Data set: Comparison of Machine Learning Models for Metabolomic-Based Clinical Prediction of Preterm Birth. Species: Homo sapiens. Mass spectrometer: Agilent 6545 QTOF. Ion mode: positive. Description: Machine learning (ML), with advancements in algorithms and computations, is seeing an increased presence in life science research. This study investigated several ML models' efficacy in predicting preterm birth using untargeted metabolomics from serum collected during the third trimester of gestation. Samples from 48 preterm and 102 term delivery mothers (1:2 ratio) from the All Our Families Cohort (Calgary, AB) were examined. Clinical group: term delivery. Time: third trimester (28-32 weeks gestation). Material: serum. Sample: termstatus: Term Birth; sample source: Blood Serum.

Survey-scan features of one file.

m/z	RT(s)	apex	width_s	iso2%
242.099	95	1.5e3	9	-
108.042	96	5.4e3	6	-
258.095	96	8.0e2	9	-
210.073	97	1.3e3	19	-
190.107	98	1.4e3	7	-
98.060	98	1.0e3	6	-
183.084	98	1.1e3	5	-
260.112	98	1.1e3	6	-
167.079	98	2.1e3	9	-
234.133	99	9.9e2	10	-
124.075	99	2.1e3	7	-
155.118	99	1.1e3	5	-
252.089	99	1.2e3	8	-
230.157	100	9.4e2	7	-
251.135	100	9.8e2	4	-
164.107	101	1.2e3	9	-
251.136	101	1.0e3	8	-
241.068	102	2.7e3	7	-
204.123	102	1.8e3	7	-
242.063	102	1.1e3	11	-
153.065	103	3.5e3	7	-
203.052	103	2.7e3	7	-
150.052	103	2.0e3	10	-
88.076	103	1.8e3	6	-
98.025	103	1.1e3	5	-
203.088	103	1.9e3	7	-
152.069	103	5.2e3	8	-
245.099	103	4.6e3	7	8
146.117	103	1.1e3	6	-
96.044	104	9.4e2	5	-
185.041	104	8.3e2	8	-
185.078	104	3.6e3	5	-
165.063	104	1.3e3	6	-
213.073	104	4.3e3	6	-
226.143	104	9.9e2	10	-
240.083	105	9.8e2	8	-
184.058	105	1.6e3	7	-
170.078	105	1.5e3	7	-
323.064	105	9.7e2	7	-
197.078	105	8.0e2	6	-
175.059	105	5.0e3	5	-
162.036	105	2.6e3	6	-
318.151	105	1.3e3	6	-
237.034	106	3.0e3	5	-
179.079	106	8.3e2	10	-
183.062	106	8.0e2	14	-
166.047	106	8.4e2	7	-
277.094	106	8.2e2	4	-
275.047	107	3.4e3	5	-
395.058	107	3.2e3	4	-
133.051	107	2.8e3	6	-
190.045	107	2.1e3	7	-
193.997	107	1.7e3	58	-
219.053	107	1.6e3	6	-
143.001	107	9.1e2	7	-
269.030	107	4.0e3	4	-
184.027	107	2.5e3	6	-
155.068	107	1.5e3	8	-
210.989	107	1.2e3	7	-
107.541	107	1.1e3	5	-
521.087	107	8.2e2	4	-
373.076	107	7.6e2	4	-
113.963	107	5.7e3	56	-
247.048	107	3.6e3	4	-
361.076	107	2.5e3	6	-
72.937	107	2.4e3	74	-
97.991	107	2.1e3	6	-
293.053	107	1.8e3	4	-
69.515	107	1.1e3	5	-
253.066	107	1.1e3	5	-
87.028	107	1.0e3	5	-
339.095	107	8.9e2	4	-
351.095	107	8.7e2	4	-
337.016	107	8.1e2	5	-
131.001	108	5.2e3	8	-
166.017	108	3.0e3	5	-
56.964	108	1.5e3	6	-
181.989	108	1.4e3	6	-
227.052	108	1.4e3	12	-
217.038	108	9.5e2	5	-
258.117	108	7.7e2	7	-
69.033	108	1.7e3	6	-
233.059	108	8.0e2	5	-
109.023	108	1.7e3	7	-
281.053	108	1.1e3	6	-
327.095	109	8.7e2	7	-
250.012	109	8.4e2	6	-
255.083	109	2.0e3	12	-
190.107	109	1.3e3	9	-
233.099	109	1.0e3	7	-
419.118	109	8.0e2	5	-
299.106	109	2.1e3	5	-
293.090	110	5.4e3	5	-
203.139	110	3.7e3	6	-
252.038	110	1.7e3	6	-
303.035	110	1.1e3	10	-
216.124	110	9.7e2	10	-
95.527	110	7.9e2	7	-
141.049	111	2.6e3	5	-
170.072	111	1.5e3	4	-
168.122	111	2.1e3	7	-
89.059	111	1.4e3	7	-
189.051	112	2.6e3	7	-
133.086	112	7.6e2	6	-
297.091	113	1.1e3	6	-
143.068	114	3.1e3	7	-
284.111	114	1.7e3	20	-
176.127	114	1.2e3	7	-
137.998	115	1.8e3	6	-
157.047	115	1.0e3	5	-
119.089	115	1.0e3	10	-
124.544	115	8.9e2	10	-
210.073	115	1.8e3	7	-
149.037	115	1.2e3	6	-
260.081	116	8.0e2	6	-
171.020	116	6.0e3	6	-
293.146	116	2.3e3	6	-
202.107	117	1.7e3	6	-
196.094	117	8.4e2	8	-
223.105	117	4.4e3	6	-
180.102	117	1.0e3	7	-
100.075	118	3.5e3	10	-
139.033	118	2.9e3	8	-
184.058	118	1.7e3	8	-
224.088	118	7.7e2	8	-
93.010	118	1.1e3	7	-
181.058	118	2.2e3	7	-
145.035	118	1.0e3	38	-
167.002	119	1.3e3	7	-
277.059	119	1.1e3	7	-
90.091	119	2.5e3	10	-
303.103	119	1.3e3	19	-
159.076	119	1.2e3	8	-
167.031	119	4.5e3	8	-
172.133	119	4.4e3	6	-
113.523	119	2.0e3	7	-
167.056	119	8.2e2	7	-
273.093	120	2.1e3	11	-
184.094	120	1.5e3	12	-
245.062	120	1.2e3	7	-
242.063	120	9.2e2	7	-
204.123	120	3.6e3	7	-
223.082	120	1.6e3	7	-
182.079	121	1.7e3	8	-
183.062	121	1.7e3	8	-
97.969	122	1.3e3	98	-
261.058	123	8.4e2	7	-
88.076	123	9.2e2	7	-
83.085	123	8.7e2	5	-
235.136	124	9.7e2	14	-
239.077	124	2.5e3	7	-
159.529	124	8.9e2	6	-
262.127	125	1.2e3	12	-
188.128	125	1.2e3	11	-
200.061	125	1.0e3	9	-
182.985	127	1.3e3	97	-
272.134	127	9.2e2	6	-
158.003	127	2.1e3	86	-
122.096	127	1.8e3	10	-
158.026	127	1.4e3	5	-
159.065	128	2.0e3	7	-
198.073	128	1.9e3	8	-
61.007	128	1.0e3	37	-
180.063	128	7.8e2	11	-
221.039	128	8.8e2	9	-
141.958	129	5.9e3	100	-
122.964	130	1.6e3	164	-
166.047	130	1.3e3	13	-
104.008	130	1.0e3	93	-
168.063	130	5.7e3	7	-
187.094	130	1.5e3	6	-
90.008	130	8.1e2	43	-
156.063	131	2.0e3	7	-
289.124	131	3.0e3	10	-
101.059	131	1.4e3	7	-
227.052	132	2.3e3	6	-
210.073	132	1.6e3	8	-
191.079	132	1.7e3	9	-
124.075	132	8.0e2	7	-
162.091	133	9.2e2	16	-
124.028	133	4.2e3	8	-
247.048	134	3.5e3	6	-
299.047	134	3.1e3	5	-
212.000	134	1.2e3	6	-
277.065	134	2.0e3	5	-
98.518	134	1.9e3	8	-
99.044	134	4.5e3	7	-
240.083	134	2.2e3	8	-
232.087	134	8.4e2	9	-
136.028	135	1.3e3	5	-
139.036	136	4.0e3	8	-
98.060	136	9.7e2	6	-
171.062	136	5.5e3	22	-
120.042	136	8.2e2	6	-
204.122	137	1.7e3	7	-
68.993	138	4.8e3	150	-
247.128	138	9.0e2	8	-
143.068	140	5.2e3	6	-
132.003	141	5.5e3	152	-
228.088	142	1.3e3	26	-
152.068	142	1.9e3	17	-
127.038	142	1.7e3	7	-
156.063	143	2.7e3	7	-
149.020	143	3.2e3	8	-
125.986	144	5.0e3	175	-
242.099	144	1.6e3	11	-
157.096	146	4.8e3	3	-
111.091	146	2.8e3	5	-
158.087	146	8.0e2	7	-
229.104	147	1.3e3	11	-
192.065	147	1.0e3	9	-
202.143	147	2.2e3	8	-
136.075	147	9.4e2	6	-
163.034	148	3.0e3	5	-
84.960	148	2.8e3	178	-
334.172	148	8.7e2	10	-
209.092	149	4.9e3	7	-
139.094	149	7.6e2	7	-
169.047	149	5.4e3	8	-
126.054	149	1.7e3	7	-
188.127	149	1.1e3	13	-
223.082	149	1.5e3	7	-
172.097	151	1.3e3	14	-
256.115	151	7.8e2	12	-
215.052	152	1.2e3	11	-
226.105	152	1.1e3	6	-
107.049	153	5.5e3	7	-
149.060	153	5.0e3	7	-
250.038	153	1.3e3	7	-
471.229	153	1.5e3	7	-
118.065	153	1.5e3	7	-
119.073	153	1.2e3	8	-
287.109	153	8.6e2	9	-
243.083	153	4.2e3	9	-
77.038	153	3.6e3	7	-
102.046	153	2.0e3	7	-
105.070	153	1.2e3	7	-
188.068	154	3.9e3	6	-
210.050	154	3.6e3	6	-
225.123	154	9.8e2	12	-
91.054	154	4.3e3	7	-
93.070	154	2.0e3	7	-
283.164	154	1.1e3	14	-
282.119	154	1.3e3	5	-
273.093	155	1.5e3	8	-
191.079	155	9.9e2	7	-
167.068	155	1.8e3	13	-
211.057	156	1.7e3	13	-
328.137	156	2.5e3	19	-
175.107	156	1.8e3	9	-
189.043	156	1.8e3	5	-
118.046	156	8.2e2	6	-
216.084	157	1.4e3	10	-
310.127	157	8.2e2	14	-
200.061	158	1.1e3	9	-
159.065	159	2.0e3	8	-
203.052	160	2.1e3	8	-
158.117	161	5.4e3	6	-
114.091	161	2.5e3	9	-
221.039	161	8.5e2	10	-
173.079	161	2.5e3	12	-
240.101	161	9.7e2	12	-
285.178	162	2.1e3	6	-
90.091	162	3.5e3	8	-
164.920	162	7.8e2	62	-
204.123	162	2.2e3	6	-
239.077	163	1.1e3	7	-
261.058	163	2.1e3	6	-
303.103	165	1.0e3	8	-
252.066	165	1.3e3	4	-
187.094	166	1.9e3	6	-
186.073	166	1.7e3	5	-
180.102	166	1.3e3	6	-
193.046	166	1.0e3	11	-
231.083	167	2.6e3	11	-
120.531	167	1.0e3	5	-
205.044	167	3.5e3	5	-
261.120	167	2.2e3	14	-
181.093	167	1.9e3	14	-
319.098	168	1.3e3	6	-
61.007	168	1.2e3	22	-
240.122	168	1.9e3	13	-
254.099	169	8.1e2	8	-
185.041	169	1.7e3	6	-
164.068	169	2.1e3	7	-
307.161	170	1.3e3	6	-
185.078	170	3.8e3	7	-
224.126	170	1.1e3	7	-
165.052	170	8.8e2	12	-
334.172	170	2.2e3	5	-
147.053	171	5.7e3	7	-
216.123	171	3.3e3	4	-
155.118	171	1.1e3	5	-
138.091	171	8.9e2	5	-
299.159	171	1.3e3	5	-
321.141	171	2.8e3	6	-
320.157	172	3.2e3	5	-
218.175	172	2.0e3	3	-
240.083	172	1.2e3	8	-
233.099	172	2.0e3	40	-
208.093	172	1.1e3	6	-
182.079	172	1.8e3	7	-
224.089	172	1.8e3	7	-
284.111	172	1.1e3	5	-
201.073	173	3.8e3	5	-
171.062	173	3.5e3	5	-
207.087	173	3.6e3	5	-
215.088	173	3.5e3	5	-
130.065	173	1.2e3	8	-
197.078	173	4.0e3	5	-
152.107	173	9.9e2	4	-
228.085	173	9.6e2	5	-
167.068	174	3.2e3	5	-
170.079	174	1.2e3	7	-
178.122	174	8.6e2	22	-
302.146	174	1.5e3	5	-
133.099	174	1.0e3	4	-
289.124	174	1.3e3	4	-
156.102	174	1.2e3	5	-
255.083	175	1.5e3	10	-
199.057	175	8.3e2	4	-
155.068	175	7.5e2	14	-
259.074	175	3.7e3	4	-
222.079	175	3.0e3	4	-
184.169	176	4.0e3	4	-
102.091	176	1.0e3	5	-
290.158	176	8.2e2	6	-
233.077	177	2.6e3	5	-
212.148	177	1.7e3	5	-
117.540	178	1.7e3	4	-
219.054	178	1.5e3	4	-
125.024	178	8.2e2	4	-
133.086	178	7.6e2	3	-
296.064	178	1.0e3	5	-
138.053	179	1.9e3	6	-
220.114	179	1.8e3	5	-
116.070	179	1.7e3	7	-
379.710	179	1.5e3	3	-
212.127	179	1.4e3	10	-
188.031	179	2.6e3	5	-
273.093	179	2.4e3	6	-
181.047	179	1.3e3	8	-
242.099	180	1.8e3	5	-
228.120	181	1.3e3	4	-
437.310	181	1.0e3	4	-
138.091	181	8.3e2	6	-
180.063	181	3.1e3	14	-
195.063	181	2.4e3	6	-
223.057	181	2.3e3	5	-
121.520	181	1.4e3	4	-
249.064	181	9.7e2	4	-
101.007	181	9.4e2	5	-
252.083	181	9.3e2	5	-
207.023	182	1.4e3	4	-
227.107	182	9.9e2	9	-
289.124	182	1.9e3	5	-
232.154	182	5.9e3	4	-
203.088	183	1.4e3	8	-
305.119	183	9.1e2	6	-
146.117	183	8.8e2	4	-
147.030	183	1.7e3	127	-
192.062	183	1.3e3	5	-
167.068	184	2.0e3	6	-
225.109	184	1.2e3	7	-
257.149	184	1.0e3	5	-
238.106	184	2.2e3	4	-
176.073	184	1.9e3	5	-
170.081	184	1.9e3	9	-
257.099	185	3.9e3	6	-
170.117	185	2.4e3	4	-
183.072	185	1.5e3	3	-
140.068	185	4.3e3	22	-
130.526	185	1.6e3	4	-
151.039	185	1.5e3	4	-
110.011	185	1.2e3	5	-
293.146	185	1.0e3	4	-
190.047	185	9.5e2	5	-
182.078	185	4.7e3	8	-
279.131	185	1.6e3	8	-
271.040	185	1.2e3	3	-
212.092	185	1.1e3	16	-
184.094	185	9.1e2	6	-
227.052	185	8.8e2	6	-
169.097	186	5.4e3	4	-
123.091	186	1.7e3	29	-
142.086	186	1.4e3	5	-
229.069	186	5.3e3	6	-
261.121	186	2.8e3	15	-
239.088	186	1.3e3	5	-
276.143	186	7.5e2	3	-
201.073	186	4.9e3	6	-
144.101	186	1.6e3	4	-
186.112	187	1.0e3	5	-
194.117	187	8.4e2	12	-
199.094	187	4.6e3	8	-
165.052	187	8.2e2	9	-
215.089	187	3.4e3	7	-
136.075	187	2.4e3	3	-
216.087	187	8.0e2	4	-
201.109	188	2.1e3	5	-
